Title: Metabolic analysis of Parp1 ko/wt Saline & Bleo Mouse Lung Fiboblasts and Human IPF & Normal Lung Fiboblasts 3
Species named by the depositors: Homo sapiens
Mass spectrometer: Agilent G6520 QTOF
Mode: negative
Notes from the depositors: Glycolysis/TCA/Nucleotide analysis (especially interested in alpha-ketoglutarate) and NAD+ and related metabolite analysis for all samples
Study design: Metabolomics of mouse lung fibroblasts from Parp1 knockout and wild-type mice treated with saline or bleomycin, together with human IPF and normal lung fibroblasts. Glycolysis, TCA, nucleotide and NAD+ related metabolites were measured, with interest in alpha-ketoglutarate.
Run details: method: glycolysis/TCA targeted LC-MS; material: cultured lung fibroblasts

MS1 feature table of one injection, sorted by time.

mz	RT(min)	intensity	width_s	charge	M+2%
299.006	20.95	7.4e2	18	-	-
967.999	20.97	1.2e3	126	1	-
220.884	20.99	1.0e3	8	-	-
229.009	20.99	9.2e2	9	-	-
230.851	20.99	8.5e2	13	-	-
286.840	21.00	8.2e2	12	-	-
171.137	21.00	7.6e2	17	-	-
347.038	21.00	7.5e2	30	-	-
248.877	21.02	1.4e3	17	-	-
194.944	21.02	8.6e2	17	-	-
1005.974	21.05	9.0e2	9	-	-
259.019	21.05	8.2e2	13	-	-
330.902	21.07	8.1e2	20	-	-
285.101	21.09	8.3e2	11	-	-
194.940	21.09	8.2e2	8	-	-
116.968	21.10	1.4e3	45	-	-
304.781	21.10	7.6e2	26	-	-
156.942	21.10	7.5e2	21	-	-
304.776	21.12	9.5e2	11	-	-
281.247	21.14	1.1e3	80	-	-
284.843	21.15	1.5e3	28	-	-
310.799	21.19	9.3e2	7	-	-
330.896	21.19	7.5e2	14	-	-
959.995	21.20	2.2e3	7	-	-
896.015	21.20	1.6e3	59	1	-
780.026	21.20	1.6e3	560	-	-
827.985	21.20	1.5e3	91	-	-
261.057	21.20	1.5e3	55	-	-
691.973	21.20	1.4e3	81	-	-
581.954	21.20	1.0e3	13	-	-
1005.968	21.20	9.6e2	73	-	-
134.936	21.20	7.3e2	22	-	-
308.887	21.22	8.0e2	6	-	-
285.099	21.24	7.8e2	36	-	-
382.547	21.24	7.3e2	20	-	-
168.912	21.25	2.0e3	198	-	-
284.266	21.25	7.5e2	67	-	-
170.909	21.27	1.0e3	11	-	-
426.020	21.30	1.7e3	18	-	-
487.282	21.30	7.4e2	20	-	-
